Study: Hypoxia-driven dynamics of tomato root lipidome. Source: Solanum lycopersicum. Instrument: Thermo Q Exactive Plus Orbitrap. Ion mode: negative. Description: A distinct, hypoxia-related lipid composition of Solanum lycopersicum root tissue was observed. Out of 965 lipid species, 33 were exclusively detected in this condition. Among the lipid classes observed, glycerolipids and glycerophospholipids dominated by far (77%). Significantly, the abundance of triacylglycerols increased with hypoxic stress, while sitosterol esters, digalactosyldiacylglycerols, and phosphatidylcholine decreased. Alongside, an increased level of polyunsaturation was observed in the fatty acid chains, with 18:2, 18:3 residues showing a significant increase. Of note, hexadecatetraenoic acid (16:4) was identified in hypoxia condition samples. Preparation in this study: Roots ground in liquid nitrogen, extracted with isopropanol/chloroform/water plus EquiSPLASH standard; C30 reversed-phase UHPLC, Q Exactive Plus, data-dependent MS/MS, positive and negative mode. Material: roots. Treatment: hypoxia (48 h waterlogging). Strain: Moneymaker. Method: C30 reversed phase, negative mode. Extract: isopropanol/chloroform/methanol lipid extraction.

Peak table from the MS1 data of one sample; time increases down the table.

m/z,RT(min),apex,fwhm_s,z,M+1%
146.9224,25.18,1.6e5,7,-,-
260.9162,25.18,1.1e5,32,-,-
188.8869,25.18,1.1e5,8,-,-
184.8889,25.18,1.1e5,8,1,13
160.8915,25.18,8.6e4,9,-,-
148.9176,25.18,8.0e4,226,-,-
341.8572,25.18,8.0e4,8,-,-
342.8548,25.18,7.4e4,10,-,-
196.9211,25.18,6.9e4,153,-,-
192.8896,25.18,6.3e4,8,-,-
189.8881,25.18,5.9e4,10,-,-
165.8362,25.18,5.4e4,6,-,-
197.9624,25.21,3.3e5,13,-,-
146.9647,25.21,7.2e4,6,-,-
190.8585,25.21,5.6e4,8,-,-
243.9528,25.24,6.1e4,24,-,-
112.9801,25.25,1.9e5,8,-,-
887.6981,25.28,3.4e5,6,1,61
112.9460,25.29,1.9e5,9,-,-
731.6347,25.29,8.6e4,7,1,55
146.9224,25.30,1.2e5,5,-,-
856.6797,25.30,1.0e5,7,1,48
639.5722,25.33,9.9e4,6,1,45
134.8933,25.34,5.0e5,21,-,-
146.9222,25.34,1.3e5,19,-,-
160.9781,25.34,7.1e4,40,-,-
127.0386,25.34,6.7e4,31,-,-
755.5808,25.34,5.8e4,7,1,57
117.9349,25.36,4.7e5,18,-,-
667.6036,25.36,2.5e5,7,1,52
158.9897,25.36,1.1e5,6,-,-
317.0056,25.36,9.6e4,17,-,-
214.9086,25.39,6.5e4,20,-,-
134.9204,25.40,5.7e4,8,-,-
284.8670,25.43,8.4e4,29,-,-
112.9906,25.43,5.7e4,77,-,-
294.9502,25.45,2.8e5,11,1,13
287.8660,25.45,1.1e5,27,-,-
280.8982,25.48,2.2e5,11,1,14
112.9454,25.48,2.0e5,7,-,-
200.8581,25.48,1.8e5,19,-,-
210.9158,25.50,1.3e5,27,-,-
113.0239,25.50,1.3e5,4,-,-
329.9014,25.50,5.7e4,24,-,-
241.8561,25.50,5.6e4,12,-,-
292.8677,25.51,5.9e4,30,-,-
249.9637,25.51,5.6e4,12,-,-
160.9173,25.52,2.3e5,86,-,-
319.8726,25.52,9.0e4,9,-,-
258.9006,25.54,4.4e5,27,-,-
117.9351,25.54,4.2e5,2,-,-
113.0230,25.54,2.5e5,24,-,-
333.8558,25.54,1.3e5,20,-,-
259.9005,25.54,9.0e4,19,-,-
160.8915,25.54,6.5e4,12,-,-
332.8548,25.54,6.4e4,19,-,-
112.9803,25.55,2.5e5,25,-,-
112.9808,25.55,2.3e5,10,-,-
113.9248,25.55,2.3e5,61,-,-
336.8555,25.55,2.1e5,19,-,-
334.8546,25.55,1.7e5,18,-,-
330.8568,25.55,1.2e5,19,-,-
228.9937,25.55,9.4e4,208,-,-
338.8575,25.55,9.4e4,19,-,-
335.8559,25.55,8.0e4,27,-,-
134.9205,25.55,5.9e4,50,-,-
134.8933,25.59,5.1e5,6,-,-
212.8490,25.59,2.0e5,25,-,-
208.8481,25.59,1.1e5,20,-,-
211.8500,25.59,7.4e4,19,-,-
214.8458,25.59,6.6e4,21,-,-
209.8492,25.61,1.6e5,20,-,-
882.6957,25.61,1.2e5,5,1,47
150.8884,25.61,5.8e4,37,-,-
206.8501,25.62,1.3e5,21,-,-
158.9898,25.62,1.2e5,100,-,-
112.9457,25.65,2.1e5,15,-,-
138.0184,25.65,1.6e5,69,-,-
127.0385,25.67,6.3e4,4,-,-
913.7139,25.68,3.6e5,5,1,65
146.9220,25.68,1.2e5,10,-,-
693.6188,25.69,8.7e4,5,1,59
210.8483,25.70,1.3e5,32,-,-
214.8509,25.71,8.8e4,21,-,-
112.9802,25.72,2.1e5,12,-,-
887.6979,25.72,1.4e5,6,1,61
134.8934,25.78,4.7e5,9,-,-
112.9803,25.78,2.6e5,18,-,-
330.8568,25.78,1.0e5,9,-,-
332.8548,25.78,5.9e4,9,-,-
258.9006,25.81,3.8e5,10,-,-
113.0231,25.81,2.2e5,14,-,-
336.8555,25.81,1.8e5,10,-,-
200.8581,25.81,1.7e5,10,-,-
103.0386,25.81,1.5e5,115,-,-
333.8558,25.81,1.4e5,9,-,-
334.8545,25.81,1.1e5,12,-,-
259.9005,25.81,9.6e4,8,-,-
335.8559,25.81,7.8e4,11,-,-
338.8575,25.81,7.1e4,11,-,-
220.8769,25.88,4.0e5,33,-,-
224.8798,25.88,2.5e5,34,-,-
218.8773,25.88,2.3e5,33,-,-
190.8875,25.88,2.0e5,19,-,-
165.8363,25.88,1.3e5,9,-,-
163.8392,25.88,1.2e5,10,-,-
187.8879,25.88,1.2e5,33,-,-
159.0651,25.88,1.0e5,1178,-,-
159.8928,25.88,1.0e5,29,-,-
190.8585,25.88,9.6e4,12,-,-
186.8871,25.88,7.5e4,21,-,-
129.9745,25.88,7.0e4,12,-,-
173.8681,25.88,6.7e4,9,-,-
180.9721,25.91,5.1e5,10,-,-
261.9141,25.91,2.1e5,24,-,-
146.9223,25.91,1.4e5,21,-,-
293.0491,25.91,1.2e5,9,-,-
112.9444,25.91,1.2e5,9,-,-
264.9343,25.91,1.1e5,10,-,-
183.8970,25.91,9.6e4,10,-,-
160.8916,25.91,9.5e4,28,-,-
170.8323,25.91,9.2e4,15,-,-
342.8547,25.91,8.2e4,15,-,-
144.0266,25.91,7.9e4,11,-,-
251.8851,25.91,7.4e4,20,-,-
168.8352,25.91,6.4e4,12,-,-
397.8888,25.91,5.7e4,21,-,-
192.8557,25.91,5.6e4,15,-,-
146.9648,25.93,1.2e5,17,-,-
241.8562,25.93,9.9e4,17,-,-
272.0193,25.93,7.3e4,15,-,-
294.9502,25.95,5.1e5,18,1,12
234.9235,25.95,8.3e4,11,-,-
243.8533,25.95,7.1e4,14,-,-
280.8982,25.97,4.1e5,11,1,9
195.0243,25.97,1.1e5,12,-,-
384.9351,25.97,6.0e4,8,-,-
154.9725,25.99,1.7e5,12,-,-
329.9015,25.99,6.2e4,21,-,-
913.7140,26.00,2.1e5,6,1,64
927.7294,26.00,6.3e4,7,-,-
319.8726,26.02,1.1e5,20,-,-
243.9529,26.02,1.0e5,12,-,-
901.7139,26.04,9.2e4,4,1,57
113.0227,26.06,2.6e5,6,-,-
112.9446,26.06,1.7e5,7,-,-
333.8558,26.06,1.2e5,28,-,-
134.8935,26.08,5.3e5,9,-,-
336.8555,26.08,1.7e5,28,-,-
335.8558,26.08,9.4e4,27,-,-
338.8576,26.08,7.1e4,28,-,-
112.9800,26.11,2.3e5,11,-,-
112.9459,26.11,2.1e5,5,-,-
214.8458,26.11,8.4e4,25,-,-
332.8549,26.11,7.3e4,27,-,-
180.8585,26.11,5.5e4,12,-,-
117.9272,26.12,3.6e5,60,-,-
209.8492,26.12,1.6e5,25,-,-
210.8483,26.12,1.6e5,28,-,-
208.8481,26.12,1.2e5,27,-,-
214.8509,26.12,1.0e5,24,-,-
211.8501,26.12,8.1e4,27,-,-
113.0232,26.23,2.3e5,6,-,-
112.9458,26.23,1.8e5,6,-,-
138.0184,26.23,1.7e5,94,-,-
927.7297,26.23,1.7e5,9,1,68
112.9448,26.26,1.8e5,2,-,-
113.0222,26.26,1.7e5,4,-,-
112.9808,26.33,2.0e5,17,-,-
915.7295,26.34,1.7e5,5,1,76
134.8933,26.35,5.0e5,10,-,-
150.8884,26.35,5.6e4,28,-,-
112.9802,26.37,2.4e5,26,-,-
259.9005,26.37,7.1e4,30,-,-
258.9007,26.39,3.1e5,32,-,-
112.9458,26.39,2.2e5,10,-,-
334.8546,26.39,1.4e5,28,-,-
330.8568,26.39,9.4e4,28,-,-
317.0056,26.41,9.7e4,20,1,15
294.9502,26.44,5.0e5,15,1,13
234.9235,26.44,8.7e4,15,-,-
280.8982,26.46,4.1e5,15,1,10
113.0230,26.46,2.3e5,18,-,-
927.7295,26.46,1.6e5,6,1,61
146.9224,26.46,1.2e5,21,-,-
192.8895,26.46,6.8e4,16,-,-
146.9647,26.49,1.6e5,15,-,-
219.8781,26.51,3.6e5,15,-,-
799.6971,26.51,8.2e4,5,1,46
329.9014,26.51,6.8e4,29,-,-
384.9351,26.51,6.4e4,15,-,-
285.0315,26.51,6.2e4,12,-,-
170.8322,26.54,1.3e5,12,-,-
188.8869,26.54,1.2e5,14,-,-
190.8584,26.54,1.0e5,14,-,-
156.8937,26.54,9.0e4,16,-,-
243.8533,26.54,8.4e4,12,-,-
216.8790,26.56,3.5e5,15,-,-
154.9725,26.56,2.3e5,12,-,-
221.8782,26.56,2.2e5,16,-,-
